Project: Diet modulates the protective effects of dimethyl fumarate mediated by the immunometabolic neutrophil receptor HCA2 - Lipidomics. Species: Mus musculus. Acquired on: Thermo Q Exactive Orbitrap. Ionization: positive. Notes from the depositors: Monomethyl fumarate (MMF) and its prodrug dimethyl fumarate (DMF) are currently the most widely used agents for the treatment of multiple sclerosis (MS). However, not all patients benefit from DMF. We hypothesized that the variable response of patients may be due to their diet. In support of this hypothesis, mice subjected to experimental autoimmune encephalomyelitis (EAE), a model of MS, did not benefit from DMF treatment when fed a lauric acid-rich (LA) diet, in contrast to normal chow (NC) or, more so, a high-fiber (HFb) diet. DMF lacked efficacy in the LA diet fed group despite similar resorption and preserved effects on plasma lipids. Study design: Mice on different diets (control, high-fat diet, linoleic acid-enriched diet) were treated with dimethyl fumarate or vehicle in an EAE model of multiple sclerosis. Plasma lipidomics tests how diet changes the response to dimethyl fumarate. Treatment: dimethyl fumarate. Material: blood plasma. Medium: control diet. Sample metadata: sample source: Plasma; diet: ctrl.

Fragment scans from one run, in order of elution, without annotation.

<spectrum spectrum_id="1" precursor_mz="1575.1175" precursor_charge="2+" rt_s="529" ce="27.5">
<peak_mz>526.3309 599.5079 621.4872 622.4906 745.4792 746.4846 782.5721 783.5756 804.5541 805.5560</peak_mz>
<rel_int>14.8 8.5 100.0 37.4 50.1 25.0 30.8 18.7 69.8 35.2</rel_int>
</spectrum>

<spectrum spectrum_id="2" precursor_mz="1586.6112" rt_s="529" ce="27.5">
<peak_mz>146.9822 198.0895 313.2752 489.2387 599.5062 621.4872 622.4908 745.4797 746.4842 804.5540</peak_mz>
<rel_int>18.9 3.6 5.1 3.8 7.6 100.0 14.6 33.8 5.6 24.5</rel_int>
</spectrum>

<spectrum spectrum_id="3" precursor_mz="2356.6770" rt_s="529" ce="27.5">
<peak_mz>184.0740 198.0896 621.4867 622.4932 745.4837 746.4892 782.5696 783.5782 804.5529 805.5551</peak_mz>
<rel_int>100.0 5.0 29.8 7.1 15.3 3.9 6.4 7.0 16.2 3.8</rel_int>
</spectrum>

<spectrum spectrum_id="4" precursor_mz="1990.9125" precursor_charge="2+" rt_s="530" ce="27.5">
<peak_mz>599.5054 621.4879 622.4939 647.4982 745.4816 746.4922 771.4944 804.5532 805.5601 830.5692</peak_mz>
<rel_int>8.2 100.0 28.2 21.9 63.2 16.7 12.1 86.2 32.4 12.3</rel_int>
</spectrum>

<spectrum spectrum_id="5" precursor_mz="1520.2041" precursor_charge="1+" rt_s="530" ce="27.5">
<peak_mz>125.0003 184.0739 392.1833 676.8952 743.7390 747.5200 748.2081 860.9338 1212.5171 1379.8722</peak_mz>
<rel_int>3.2 100.0 2.4 2.6 2.4 2.9 2.6 2.9 2.6 3.2</rel_int>
</spectrum>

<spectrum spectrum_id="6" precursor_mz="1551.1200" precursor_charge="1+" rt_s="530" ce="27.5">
<peak_mz>124.9998 157.2978 184.0739 185.0767 295.4977 372.9100 433.0734 471.3527 501.3076 621.4926</peak_mz>
<rel_int>3.5 2.9 100.0 8.2 2.7 3.3 3.1 3.2 3.3 4.5</rel_int>
</spectrum>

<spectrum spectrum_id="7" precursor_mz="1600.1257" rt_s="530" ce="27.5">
<peak_mz>146.9820 184.0737 198.0873 465.3108 555.0827 599.5096 621.4847 622.4934 647.5037 745.4802</peak_mz>
<rel_int>31.4 72.4 15.0 14.9 14.2 13.6 100.0 33.6 36.7 26.7</rel_int>
</spectrum>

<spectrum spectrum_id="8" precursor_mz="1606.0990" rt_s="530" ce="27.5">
<peak_mz>124.9998 163.4372 182.1662 184.0739 341.6811 358.9644 376.4908 422.7606 463.3614 746.2995</peak_mz>
<rel_int>6.7 6.2 6.6 100.0 6.9 7.0 6.9 9.0 8.6 10.0</rel_int>
</spectrum>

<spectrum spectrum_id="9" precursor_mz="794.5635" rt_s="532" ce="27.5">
<peak_mz>76.0414 86.0965 91.9488 91.9547 124.9994 184.0739 185.0778 186.0778 213.9363 553.1171</peak_mz>
<rel_int>2.2 3.7 3.2 3.9 2.1 100.0 9.3 3.4 2.0 2.2</rel_int>
</spectrum>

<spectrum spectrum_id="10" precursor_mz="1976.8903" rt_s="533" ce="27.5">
<peak_mz>146.9815 184.0738 198.0895 313.2740 478.3345 526.3324 621.4872 745.4816 804.5565 805.5667</peak_mz>
<rel_int>18.1 34.3 9.2 5.9 9.0 15.6 100.0 40.3 40.7 5.8</rel_int>
</spectrum>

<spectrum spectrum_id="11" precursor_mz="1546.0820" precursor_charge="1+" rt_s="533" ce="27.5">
<peak_mz>125.0002 146.9818 184.0739 599.5085 621.4877 745.4771 782.5732 804.5649</peak_mz>
<rel_int>3.0 1.8 100.0 1.0 8.5 3.4 4.4 1.9</rel_int>
</spectrum>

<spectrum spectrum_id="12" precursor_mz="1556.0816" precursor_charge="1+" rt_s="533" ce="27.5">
<peak_mz>125.0002 184.0739 231.9095 249.8736 283.6379 472.4142 507.6605 546.5257 558.3842 1248.1715</peak_mz>
<rel_int>2.0 100.0 2.0 2.0 2.2 2.5 4.0 2.1 2.2 3.3</rel_int>
</spectrum>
